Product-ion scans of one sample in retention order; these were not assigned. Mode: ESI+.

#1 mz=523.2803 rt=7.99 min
49.9151 (77), 109.1042 (59), 111.0797 (68), 111.1175 (56), 121.1006 (73), 123.0401 (61), 137.0958 (67), 139.1601 (59), 149.0987 (68), 149.1351 (68), 150.0992 (59), 184.0758 (61), 197.0793 (83), 209.0266 (62), 235.0883 (80), 247.0903 (59), 252.9849 (67), 265.1381 (56), 305.2802 (62), 311.2662 (59), 315.1726 (88), 315.2644 (76), 337.1314 (71), 343.1952 (56), 351.1463 (67), 355.2309 (64), 375.2441 (59), 414.2259 (56), 433.9558 (70), 434.9639 (88), 438.1868 (61), 450.7030 (85), 453.2715 (64), 491.2304 (62), 520.4037 (70), 521.4185 (100)

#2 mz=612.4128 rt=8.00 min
140.0490 (41), 141.0943 (26), 149.0580 (33), 149.0962 (28), 171.1192 (30), 186.1238 (29), 191.1810 (30), 191.2223 (33), 203.1720 (33), 207.1231 (31), 210.1329 (28), 215.1217 (34), 215.1422 (40), 223.0995 (31), 261.1507 (26), 273.1868 (28), 277.2016 (31), 305.1340 (26), 305.2455 (28), 306.2590 (26), 329.1803 (26), 361.2959 (31), 380.2263 (37), 413.2700 (28), 421.2795 (28), 457.3313 (31), 475.1700 (26), 482.3337 (28), 553.3386 (44), 564.5016 (30), 604.6239 (28), 609.3596 (32), 609.3873 (42), 610.2897 (28), 610.3738 (41), 612.4117 (100)

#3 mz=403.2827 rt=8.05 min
95.0952 (40), 119.0918 (27), 124.0556 (56), 135.0794 (37), 139.0076 (27), 139.0428 (37), 152.9953 (31), 171.0022 (30), 174.9969 (26), 215.0694 (29), 223.0224 (24), 224.1116 (34), 236.1699 (27), 253.1275 (31), 261.1380 (27), 263.1326 (30), 277.0858 (33), 291.1918 (33), 293.1689 (37), 305.0925 (28), 305.2664 (31), 309.1945 (25), 331.2482 (29), 343.1934 (24), 343.2005 (47), 344.1919 (27), 347.1523 (31), 347.2895 (34), 361.2040 (26), 371.2687 (47), 372.2545 (33), 384.2266 (26), 386.2971 (34), 401.2333 (29), 401.2992 (100), 403.2828 (62)

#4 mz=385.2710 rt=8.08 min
100.0571 (27), 119.0897 (34), 121.1094 (26), 123.0401 (29), 123.0799 (27), 124.1176 (26), 124.9883 (30), 133.0973 (31), 135.1140 (34), 137.1319 (31), 150.0919 (27), 153.0224 (29), 155.1421 (32), 171.0047 (35), 177.0380 (34), 189.1145 (29), 189.1583 (41), 204.0042 (33), 209.0554 (31), 213.1065 (27), 217.0528 (27), 239.1676 (28), 255.1454 (28), 270.2310 (34), 271.2364 (26), 287.1545 (28), 296.3227 (34), 323.1944 (30), 327.2215 (47), 343.1926 (100), 344.1916 (28), 346.2368 (27), 353.1819 (37), 359.1995 (32), 361.2113 (36), 383.4467 (42)

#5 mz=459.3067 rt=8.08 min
96.9421 (17), 137.0527 (20), 147.1149 (18), 165.1553 (18), 177.1228 (18), 187.1299 (22), 189.1638 (21), 191.1646 (17), 193.0266 (16), 193.0902 (16), 200.8750 (22), 207.1002 (18), 218.0980 (19), 223.1799 (19), 233.0816 (18), 234.1250 (18), 259.9878 (15), 261.1540 (16), 262.9066 (16), 285.1042 (19), 310.1822 (18), 313.1935 (17), 317.2147 (16), 331.3025 (15), 349.2076 (27), 350.2023 (18), 352.1093 (17), 357.2820 (21), 399.2903 (17), 403.2731 (17), 404.3234 (21), 417.2208 (16), 453.9964 (16), 456.2043 (20), 457.3396 (51), 459.3075 (100)

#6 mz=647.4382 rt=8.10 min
137.1366 (3), 327.2191 (14), 328.2238 (4), 335.2212 (29), 336.2180 (5), 337.2252 (4), 343.1942 (100), 344.1974 (24), 345.1996 (4), 361.2043 (32), 362.2068 (5), 377.3290 (3), 645.4984 (4)

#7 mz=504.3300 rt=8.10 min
105.0716 (11), 112.0573 (11), 151.0786 (10), 153.0076 (11), 163.1119 (16), 165.0897 (24), 179.0717 (28), 186.0723 (13), 190.1203 (12), 197.0784 (18), 198.0936 (12), 205.0972 (12), 208.1363 (14), 218.1204 (17), 236.1275 (24), 237.1374 (16), 239.0876 (11), 240.8604 (16), 253.1760 (12), 254.1360 (21), 290.1708 (11), 323.1478 (11), 332.1698 (11), 353.1333 (14), 359.1693 (11), 388.2492 (24), 391.3185 (11), 392.2042 (17), 419.2722 (11), 444.3092 (25), 447.2996 (19), 449.1958 (13), 463.3183 (12), 501.3899 (21), 502.3139 (18), 504.3309 (100)

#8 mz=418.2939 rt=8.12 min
99.0442 (17), 107.0866 (15), 111.0839 (20), 122.0024 (22), 123.0423 (14), 123.1151 (15), 125.0573 (16), 127.0348 (14), 135.0471 (16), 137.0899 (18), 141.0920 (15), 151.0076 (14), 153.0556 (100), 171.0627 (49), 175.1127 (14), 179.1469 (16), 181.0807 (15), 187.1189 (15), 195.1032 (13), 203.0614 (18), 204.0723 (19), 223.0252 (15), 223.1055 (16), 235.0668 (15), 235.1309 (29), 252.1434 (17), 290.2199 (19), 291.2294 (15), 307.1364 (14), 309.1243 (29), 349.2119 (36), 359.2257 (18), 361.2336 (21), 401.1772 (14), 405.2297 (14), 416.2048 (17)

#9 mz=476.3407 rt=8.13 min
109.1062 (46), 113.0603 (36), 135.1209 (32), 141.0967 (32), 163.1179 (35), 175.0442 (30), 177.1757 (35), 189.0925 (34), 213.1703 (30), 223.0490 (33), 234.0670 (29), 249.1186 (30), 291.1479 (37), 305.2430 (57), 307.2375 (28), 333.2832 (29), 337.1020 (30), 343.1936 (100), 344.1976 (75), 347.2595 (28), 349.2801 (30), 351.2208 (31), 361.1996 (45), 362.2100 (49), 363.1793 (37), 367.1950 (34), 373.3418 (49), 387.2871 (30), 404.2166 (30), 419.2598 (36), 447.2910 (30), 457.3270 (29), 473.3231 (41), 474.2660 (51), 474.3336 (30), 476.3404 (41)

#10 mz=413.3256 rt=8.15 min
109.1010 (15), 109.1332 (18), 111.0440 (14), 115.0049 (16), 121.1027 (15), 122.0991 (18), 123.0797 (19), 123.1173 (15), 124.0554 (21), 136.1152 (15), 146.9700 (16), 153.0648 (23), 158.1285 (15), 168.1097 (20), 178.9444 (20), 188.1084 (18), 209.0235 (15), 219.1778 (13), 223.0934 (13), 227.1487 (22), 237.0667 (13), 239.0566 (30), 254.1034 (15), 256.1220 (13), 257.2253 (21), 317.1789 (13), 329.2224 (13), 336.2765 (16), 337.0288 (15), 345.2409 (13), 369.2109 (15), 370.2599 (14), 371.1796 (15), 396.4194 (16), 411.3059 (16), 413.3238 (100)

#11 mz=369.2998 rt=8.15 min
104.0620 (33), 109.1020 (33), 111.9687 (31), 119.0852 (49), 125.0973 (28), 125.9446 (31), 130.0108 (39), 131.0865 (34), 135.1208 (27), 159.1212 (38), 167.0019 (38), 171.9950 (29), 174.0528 (39), 175.1126 (33), 189.0021 (34), 193.1287 (42), 229.0756 (30), 233.1178 (30), 238.8935 (29), 250.0806 (31), 253.8877 (28), 255.1197 (29), 265.1378 (33), 267.1216 (35), 268.2581 (33), 278.1268 (34), 291.1206 (37), 309.1241 (38), 320.1420 (38), 323.1601 (29), 327.1167 (34), 327.2043 (40), 328.2215 (34), 329.2260 (32), 350.1620 (33), 369.2993 (100)

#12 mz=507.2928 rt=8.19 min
121.0676 (26), 123.0400 (30), 124.0465 (27), 151.0732 (28), 153.1256 (28), 179.0669 (46), 179.0855 (33), 180.0731 (30), 190.1228 (32), 197.0831 (85), 199.0791 (27), 207.1366 (26), 209.0868 (34), 215.0996 (47), 220.9374 (31), 223.1440 (42), 258.2769 (45), 267.1151 (27), 286.3164 (29), 288.2108 (32), 322.2343 (31), 331.2260 (26), 335.2178 (36), 374.3036 (32), 375.2321 (33), 395.1704 (26), 444.2986 (26), 447.2639 (46), 449.9971 (27), 484.3154 (27), 489.2952 (38), 492.5569 (49), 493.5412 (27), 504.3224 (42), 505.3297 (51), 507.2964 (100)

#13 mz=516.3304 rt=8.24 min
107.0864 (26), 131.0843 (35), 135.0816 (29), 137.0550 (32), 168.0763 (25), 193.0625 (26), 202.1231 (46), 205.1628 (35), 211.0919 (25), 223.2066 (26), 225.0779 (30), 230.1155 (34), 235.0603 (31), 248.1300 (49), 249.1312 (29), 253.0798 (38), 261.1185 (34), 266.1375 (27), 276.1952 (26), 343.1881 (27), 344.1888 (30), 344.2213 (35), 387.2833 (25), 389.2521 (27), 389.3071 (27), 391.3124 (25), 400.2530 (26), 404.2019 (39), 409.2543 (25), 443.3305 (33), 453.2375 (26), 456.3050 (76), 457.2965 (26), 459.3340 (26), 474.1987 (29), 516.3290 (100)

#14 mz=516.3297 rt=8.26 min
124.1220 (17), 127.0730 (17), 132.0957 (16), 155.1074 (18), 176.1150 (16), 177.0936 (16), 182.0570 (17), 190.9335 (20), 195.0666 (17), 202.1222 (28), 220.1307 (34), 225.0749 (18), 249.1375 (30), 249.2506 (26), 250.1533 (18), 266.1399 (48), 277.2183 (20), 318.1405 (17), 319.0642 (16), 337.0729 (17), 344.1835 (22), 363.1901 (17), 364.1352 (20), 404.2052 (26), 405.1978 (19), 415.2473 (17), 417.2838 (18), 422.2566 (18), 429.3667 (24), 439.7505 (18), 452.3608 (18), 455.3204 (16), 456.3115 (33), 457.3047 (28), 513.3412 (24), 516.3305 (100)

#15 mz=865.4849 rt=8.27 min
184.0632 (13), 203.0728 (17), 237.1895 (16), 246.9683 (20), 351.2246 (13), 376.3051 (19), 381.2361 (19), 390.2541 (14), 411.2942 (16), 421.2534 (26), 433.3341 (14), 441.0078 (15), 447.2280 (16), 450.2130 (14), 461.2556 (13), 484.3641 (14), 487.3342 (15), 501.2593 (19), 510.8856 (17), 516.3204 (18), 517.3208 (14), 517.3751 (14), 517.4567 (13), 531.7981 (13), 553.2520 (100), 553.3782 (17), 554.2529 (33), 555.2473 (33), 555.3089 (14), 564.2512 (18), 579.2755 (28), 727.3438 (16), 735.6660 (13), 758.6782 (13), 759.1552 (13), 808.5364 (14)

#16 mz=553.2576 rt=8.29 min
115.9674 (19), 119.9511 (19), 137.0898 (21), 191.1423 (18), 200.1505 (21), 215.1800 (22), 226.9538 (24), 230.1553 (21), 234.1521 (37), 239.0843 (21), 241.1413 (19), 254.2842 (22), 255.1546 (20), 263.1285 (25), 276.1694 (20), 293.1821 (22), 323.1837 (25), 331.7478 (24), 364.1689 (32), 378.2207 (47), 402.3618 (21), 414.2740 (20), 420.8790 (19), 422.2316 (27), 442.5007 (25), 445.1716 (25), 445.2851 (19), 463.3906 (19), 464.2565 (22), 477.2196 (20), 551.2821 (20), 551.3461 (34), 551.4130 (28), 551.4550 (24), 551.5298 (21), 553.2619 (100)

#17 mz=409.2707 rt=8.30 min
97.0125 (28), 97.0615 (37), 100.1127 (30), 111.0482 (42), 113.0013 (100), 117.8849 (34), 122.0595 (42), 139.0707 (30), 147.1172 (27), 155.1146 (31), 159.1237 (33), 165.0893 (27), 166.1183 (43), 167.1113 (32), 169.0287 (32), 173.1297 (32), 176.1098 (32), 178.1168 (38), 179.1521 (39), 181.1503 (32), 194.1174 (64), 204.0978 (42), 209.1530 (34), 213.1644 (36), 215.0340 (34), 222.1076 (33), 229.1208 (43), 245.0825 (40), 250.1782 (40), 291.1138 (30), 305.1338 (31), 341.1666 (31), 389.1143 (31), 390.3913 (34), 391.2294 (34), 407.1878 (32)

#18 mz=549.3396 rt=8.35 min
109.1021 (22), 116.1047 (22), 119.0830 (23), 121.0984 (21), 123.0467 (21), 135.1186 (25), 163.1179 (21), 164.9251 (20), 173.1036 (24), 194.0593 (21), 197.1016 (20), 215.2210 (20), 235.0943 (22), 235.1279 (21), 260.7776 (22), 273.1506 (21), 276.1588 (25), 296.1684 (23), 322.1728 (21), 337.2043 (21), 377.1922 (35), 378.2184 (29), 379.2721 (21), 437.2090 (44), 438.2180 (23), 457.4036 (21), 457.5611 (22), 461.2726 (23), 471.9691 (21), 479.2133 (21), 499.2737 (21), 515.3804 (21), 533.8469 (24), 546.3802 (36), 547.3390 (27), 549.3417 (100)

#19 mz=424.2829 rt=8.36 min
92.0666 (50), 95.0874 (73), 111.0419 (49), 121.0962 (50), 123.0378 (51), 125.0951 (55), 132.0065 (48), 134.0933 (59), 155.0082 (49), 158.0811 (49), 173.1414 (48), 176.1164 (66), 177.0830 (56), 179.0989 (52), 181.1310 (51), 184.0766 (49), 209.1330 (48), 214.1624 (65), 215.0925 (59), 231.1257 (69), 237.1066 (55), 257.1584 (60), 259.1603 (55), 277.1022 (49), 295.1930 (73), 306.2057 (50), 313.2032 (100), 315.1689 (52), 331.2188 (49), 345.1931 (51), 369.2688 (49), 382.0369 (55), 390.3483 (48), 391.3320 (50), 403.1969 (49), 403.3968 (64)

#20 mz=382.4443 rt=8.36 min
107.0825 (19), 109.1042 (20), 111.0755 (23), 123.0820 (18), 123.1195 (20), 125.0194 (28), 130.1584 (22), 136.0758 (18), 143.1158 (19), 163.1128 (15), 163.1498 (25), 165.1245 (16), 167.1435 (21), 171.1114 (20), 187.2197 (17), 191.1755 (22), 203.1805 (16), 209.0524 (15), 215.1363 (26), 217.1524 (16), 220.1425 (20), 240.2707 (18), 251.1237 (21), 263.1098 (16), 272.1219 (16), 287.1307 (23), 288.1468 (24), 295.2010 (24), 304.2446 (16), 311.2029 (18), 313.2037 (21), 336.2657 (19), 345.2130 (38), 349.2318 (15), 367.3399 (23), 382.4429 (100)

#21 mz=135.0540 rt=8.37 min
96.9969 (30), 106.0654 (35), 107.0722 (28), 121.0868 (100), 123.1571 (31)

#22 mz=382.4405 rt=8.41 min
95.0854 (22), 111.0817 (34), 115.0753 (25), 119.0851 (24), 123.0488 (27), 130.1629 (26), 135.1139 (20), 137.0968 (20), 138.1265 (20), 147.1148 (20), 149.1363 (21), 159.1915 (21), 161.1360 (19), 165.1602 (22), 170.0896 (25), 176.1280 (25), 183.0653 (30), 212.1167 (26), 255.1196 (20), 274.0854 (26), 280.7751 (24), 286.1399 (28), 295.1974 (54), 296.1956 (22), 297.2310 (31), 313.2120 (22), 316.8139 (20), 331.2098 (22), 332.2229 (20), 334.3448 (22), 345.2150 (26), 357.2327 (24), 359.1463 (28), 363.2807 (22), 365.1419 (20), 382.4391 (100)

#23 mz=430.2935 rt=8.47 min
109.0938 (11), 147.1185 (13), 149.1303 (11), 158.1012 (12), 161.0932 (11), 169.0842 (13), 175.1101 (15), 243.0710 (11), 244.0960 (15), 245.0703 (14), 263.1681 (11), 273.1211 (13), 275.2402 (11), 277.1454 (11), 293.1313 (14), 293.1757 (11), 301.2319 (16), 303.2458 (15), 304.0851 (11), 318.1700 (100), 318.2187 (18), 319.1772 (13), 320.1459 (14), 331.2119 (11), 345.2783 (11), 359.2146 (10), 359.2561 (19), 371.2262 (18), 373.3119 (12), 375.3252 (20), 383.2362 (10), 387.2599 (13), 405.1778 (16), 427.3309 (19), 428.3047 (14), 430.2983 (45)

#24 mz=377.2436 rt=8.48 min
101.0610 (37), 105.0512 (46), 125.1019 (47), 129.0324 (35), 163.1510 (42), 170.8512 (39), 179.0457 (37), 179.1443 (31), 182.0168 (33), 187.0292 (27), 193.0847 (27), 202.1153 (47), 203.0416 (29), 211.0746 (34), 211.1325 (49), 221.0827 (29), 226.1272 (33), 233.1241 (28), 263.1164 (27), 263.1616 (28), 265.9911 (33), 273.1507 (40), 279.2102 (29), 287.1140 (34), 295.2018 (27), 295.2308 (32), 298.1757 (32), 299.0872 (35), 319.1887 (27), 331.2242 (37), 333.2071 (27), 355.0208 (25), 371.2337 (24), 375.1786 (25), 375.2196 (35), 375.2435 (100)

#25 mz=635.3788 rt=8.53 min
123.0423 (15), 135.0053 (16), 158.9632 (14), 183.1044 (16), 209.0755 (14), 217.1554 (16), 221.1567 (14), 226.1003 (18), 226.9570 (22), 251.0922 (14), 259.1219 (14), 284.9294 (19), 286.1200 (16), 304.8769 (17), 308.1559 (15), 331.2204 (22), 335.3103 (16), 336.2038 (15), 337.2045 (16), 369.2307 (15), 377.2465 (18), 442.2500 (18), 463.2294 (16), 464.2419 (24), 549.3264 (16), 554.4022 (14), 563.2068 (14), 573.2929 (14), 575.3563 (31), 595.6818 (15), 612.8739 (17), 632.4084 (22), 632.4482 (28), 633.3873 (19), 633.4215 (18), 635.3698 (100)

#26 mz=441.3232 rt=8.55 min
109.0633 (100), 109.1021 (36), 111.0461 (41), 111.1363 (51), 123.1107 (35), 124.0444 (41), 135.1185 (36), 137.0585 (50), 137.1272 (31), 138.1101 (54), 151.0027 (35), 151.0369 (32), 151.1519 (31), 165.0836 (38), 167.1100 (31), 187.1488 (30), 191.1782 (31), 213.1732 (40), 225.0987 (33), 239.1459 (44), 240.0979 (31), 249.1091 (32), 259.0833 (40), 263.1647 (37), 275.1178 (34), 319.0711 (34), 319.2382 (44), 323.1512 (30), 323.2192 (35), 340.2520 (31), 356.2555 (80), 359.3011 (31), 374.2498 (34), 381.1504 (31), 401.2529 (41), 403.3687 (38)

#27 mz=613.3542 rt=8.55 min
105.0716 (40), 106.0921 (50), 151.1128 (41), 157.1216 (38), 161.1032 (41), 163.1509 (39), 165.0606 (47), 169.1022 (47), 187.2169 (50), 195.1143 (53), 199.1101 (41), 204.1121 (38), 231.1801 (42), 237.1524 (41), 241.0858 (42), 249.1028 (38), 251.0925 (77), 251.1478 (47), 262.0745 (40), 263.1162 (96), 263.1508 (63), 269.1041 (94), 270.7840 (41), 277.1618 (100), 307.0840 (39), 308.1632 (39), 321.1257 (40), 349.1796 (40), 351.1797 (40), 355.2516 (58), 451.2226 (39), 466.2529 (38), 495.4651 (53), 553.4528 (45), 611.3314 (40), 611.3766 (77)

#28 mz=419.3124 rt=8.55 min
98.9709 (35), 111.0440 (26), 111.0860 (25), 149.0257 (30), 149.1302 (30), 150.0284 (28), 153.0592 (27), 177.0829 (25), 179.1415 (30), 191.1039 (27), 193.0458 (27), 198.0639 (37), 207.1029 (30), 209.1185 (28), 221.1151 (25), 233.1240 (34), 237.1525 (36), 240.1766 (44), 249.1436 (30), 258.1615 (30), 267.1543 (34), 275.0155 (37), 292.2180 (30), 333.1778 (27), 360.2902 (30), 361.3223 (35), 363.2088 (28), 371.2270 (100), 372.2303 (37), 373.2366 (43), 389.1969 (32), 389.2402 (38), 390.2539 (33), 417.2867 (26), 417.3396 (47), 419.3124 (46)

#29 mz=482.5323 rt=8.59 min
109.1062 (30), 110.0938 (24), 123.0797 (22), 125.0194 (21), 163.1483 (24), 165.1117 (28), 169.1202 (23), 181.9951 (22), 219.1690 (24), 226.2506 (23), 231.2103 (21), 235.2072 (24), 237.1157 (27), 240.9128 (22), 242.2894 (21), 254.2855 (42), 258.2790 (23), 269.0770 (21), 275.2201 (28), 280.2818 (22), 283.3256 (22), 293.1736 (21), 311.1152 (21), 311.2624 (21), 339.1477 (21), 379.2758 (35), 393.2280 (44), 419.2148 (21), 419.2637 (22), 424.2339 (21), 463.4421 (25), 464.5152 (35), 464.5439 (20), 480.2627 (20), 480.5095 (41), 482.5361 (100)

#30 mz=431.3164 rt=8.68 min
82.9666 (86), 95.0834 (76), 97.1086 (72), 109.1030 (68), 116.0573 (66), 116.9855 (86), 133.1017 (62), 148.0843 (76), 152.1149 (100), 158.9655 (90), 159.9683 (78), 162.9855 (98), 164.9173 (62), 167.1433 (70), 169.0502 (80), 178.0614 (98), 210.1471 (66), 236.9807 (78), 241.1783 (96), 251.0950 (68), 255.1577 (80), 273.1371 (82), 285.1878 (84), 293.1718 (64), 307.0872 (70), 315.1791 (62), 317.2106 (70), 319.1775 (88), 333.1521 (66), 339.2794 (62), 343.1803 (82), 349.1830 (80), 376.3354 (94), 403.2844 (70), 429.2661 (76), 429.3074 (66)

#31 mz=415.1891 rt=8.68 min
99.0481 (31), 113.0601 (35), 116.0555 (100), 121.0603 (38), 123.0841 (33), 124.1174 (26), 150.1355 (31), 155.0129 (30), 167.9935 (26), 172.1194 (32), 181.0859 (32), 184.8956 (31), 188.0755 (37), 201.1682 (34), 204.0806 (32), 205.0941 (39), 210.0894 (27), 218.1976 (32), 235.0971 (28), 243.0830 (34), 244.2138 (31), 254.2111 (36), 263.1257 (40), 277.1317 (30), 279.1100 (44), 299.1830 (35), 300.1409 (46), 300.1995 (40), 313.2106 (30), 317.2106 (39), 321.1397 (27), 327.1921 (40), 340.2333 (36), 344.2097 (35), 345.2075 (34), 412.4771 (41)

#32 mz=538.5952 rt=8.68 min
79.0775 (14), 122.0616 (16), 135.0001 (15), 149.1325 (15), 156.9967 (17), 167.0738 (16), 175.1467 (17), 191.1010 (15), 198.0945 (18), 204.1386 (31), 206.1586 (16), 215.8519 (23), 223.0993 (17), 223.1379 (15), 226.1808 (16), 250.2253 (16), 265.1733 (15), 267.1280 (14), 270.3025 (18), 281.0319 (16), 284.3045 (16), 286.3156 (15), 301.1486 (16), 329.1680 (16), 367.3090 (17), 386.4685 (17), 406.2315 (18), 408.2517 (17), 423.3431 (15), 424.8898 (14), 433.4785 (15), 445.3436 (16), 496.2713 (14), 500.9066 (15), 536.6179 (56), 538.5925 (100)

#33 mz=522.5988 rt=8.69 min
104.1046 (9), 109.1014 (10), 123.0453 (11), 125.0927 (11), 151.1151 (7), 167.1484 (9), 190.0843 (8), 201.1004 (7), 218.0976 (9), 219.0186 (9), 221.1178 (9), 222.1460 (10), 226.9477 (9), 236.1205 (9), 256.1442 (11), 259.0287 (8), 263.1277 (8), 267.1313 (8), 289.2117 (9), 291.1578 (7), 312.1055 (7), 333.2465 (8), 335.2879 (8), 336.2617 (8), 344.2319 (10), 378.1871 (8), 422.2927 (7), 425.3453 (9), 427.3796 (9), 432.2238 (8), 440.2968 (8), 450.2376 (10), 477.3629 (8), 482.3593 (8), 497.7000 (7), 522.5963 (100)

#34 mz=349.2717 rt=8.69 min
98.9748 (36), 109.0625 (33), 122.0704 (9), 123.0421 (30), 123.0803 (37), 133.1017 (17), 139.0120 (28), 149.1325 (35), 171.1086 (28), 179.1428 (100), 180.0108 (27), 207.1199 (16), 207.1744 (27), 211.0974 (21), 213.1555 (14), 217.0349 (27), 235.1185 (26), 243.0116 (27), 247.1306 (32), 247.1744 (32), 252.9687 (18), 263.0740 (32), 278.8906 (5), 286.9720 (25), 291.1204 (30), 291.1544 (32), 293.2161 (38), 321.2610 (26), 347.2184 (18)

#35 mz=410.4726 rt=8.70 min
109.1020 (15), 115.0753 (14), 121.1004 (12), 123.1128 (13), 131.0705 (13), 135.0884 (10), 135.1185 (12), 137.1317 (15), 147.0824 (11), 149.1082 (14), 158.1560 (11), 165.0937 (12), 171.0305 (10), 181.0431 (13), 208.1381 (10), 213.1353 (12), 214.2522 (11), 215.0777 (16), 231.1013 (11), 240.1625 (11), 240.2581 (11), 242.2924 (14), 252.1780 (10), 267.1736 (12), 269.1813 (10), 270.1946 (10), 275.2761 (10), 311.1920 (10), 321.2361 (10), 329.1428 (12), 349.1905 (11), 353.2899 (11), 361.2804 (10), 393.3462 (12), 408.4613 (11), 410.4695 (100)

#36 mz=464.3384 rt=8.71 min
91.0572 (51), 105.0735 (33), 116.0810 (41), 119.0851 (40), 121.0610 (51), 121.0961 (35), 137.0968 (45), 172.1098 (43), 179.0748 (43), 189.0458 (38), 190.1208 (76), 191.1175 (35), 199.0903 (38), 202.1292 (40), 208.0950 (35), 212.0818 (42), 217.1962 (43), 220.1393 (46), 225.1403 (35), 250.1410 (100), 250.9059 (39), 252.1495 (34), 276.0295 (42), 278.1396 (42), 291.2315 (47), 293.1855 (52), 294.0927 (43), 334.7488 (34), 348.2465 (35), 349.2520 (42), 391.2096 (37), 399.2537 (41), 405.2934 (35), 445.1799 (34), 461.2336 (40), 461.3217 (49)

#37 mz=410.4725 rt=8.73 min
107.0887 (7), 109.0626 (8), 109.1014 (8), 111.1153 (7), 112.9973 (6), 121.1055 (7), 128.0620 (5), 133.0857 (7), 135.1167 (8), 139.1131 (5), 149.1375 (6), 161.1310 (5), 167.1100 (7), 177.0909 (6), 179.1015 (6), 181.0807 (6), 186.2328 (7), 188.1221 (6), 191.1810 (6), 192.8495 (6), 195.0948 (6), 205.0116 (7), 205.0829 (6), 207.0600 (5), 214.2518 (13), 219.1779 (6), 240.1627 (7), 251.1772 (6), 269.0999 (6), 295.1588 (8), 306.3171 (8), 323.1369 (6), 401.0934 (7), 408.2199 (6), 408.2883 (6), 410.4712 (100)

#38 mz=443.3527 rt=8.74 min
52.0150 (26), 95.0835 (27), 107.0483 (21), 135.0075 (28), 136.0711 (20), 163.1433 (29), 196.1080 (36), 205.1969 (24), 213.1354 (21), 241.1074 (20), 247.1308 (21), 257.1264 (20), 261.1795 (24), 265.0958 (23), 266.1078 (30), 268.3104 (24), 275.1574 (20), 279.2069 (27), 291.2328 (23), 307.1502 (21), 331.2334 (30), 332.2593 (21), 332.3046 (27), 341.2402 (21), 343.2027 (27), 345.2003 (42), 361.1634 (24), 372.2311 (24), 385.2867 (30), 399.1704 (26), 400.2647 (28), 403.3287 (30), 415.7663 (28), 441.3524 (100), 441.3923 (30), 443.3492 (82)

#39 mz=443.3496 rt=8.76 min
95.0524 (23), 106.9075 (25), 111.0796 (22), 116.0831 (25), 125.0594 (23), 129.0956 (19), 132.1002 (24), 138.1054 (20), 149.0937 (21), 151.1470 (21), 166.1337 (19), 176.0673 (20), 177.0855 (26), 179.0615 (24), 211.0773 (20), 233.0662 (26), 237.1126 (23), 243.1886 (26), 251.1898 (31), 267.1086 (19), 269.1455 (22), 325.1578 (29), 329.1393 (22), 339.2430 (22), 341.2475 (28), 341.2806 (27), 343.1768 (25), 379.4270 (22), 385.2021 (27), 385.2620 (27), 399.2340 (23), 427.2400 (23), 441.1913 (26), 441.2289 (22), 441.3536 (55), 443.3487 (100)

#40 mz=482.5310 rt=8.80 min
95.0873 (4), 123.0797 (5), 151.1543 (5), 154.0382 (5), 193.2034 (4), 194.1202 (5), 197.0763 (4), 221.0854 (5), 233.9634 (5), 239.2536 (4), 241.0827 (5), 252.1307 (5), 254.2858 (20), 255.2890 (10), 258.2794 (13), 263.0774 (4), 270.2405 (5), 303.8939 (5), 321.1328 (5), 323.1833 (5), 344.1841 (5), 396.8158 (5), 407.1991 (5), 419.2514 (4), 421.2629 (6), 431.4299 (5), 435.0673 (6), 461.7213 (4), 463.3478 (5), 464.5157 (19), 465.0374 (4), 465.5075 (10), 479.2721 (10), 480.2649 (4), 480.5096 (7), 482.5292 (100)

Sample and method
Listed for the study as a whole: Acropora, Porites
MS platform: maXis
Transect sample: A
Material: coral or algae tissue disc
Extract: 70% methanol
Method: maXis qTOF positive mode
Setting: Flint island
Data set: Southern Line Islands Coral Interactions metabolome
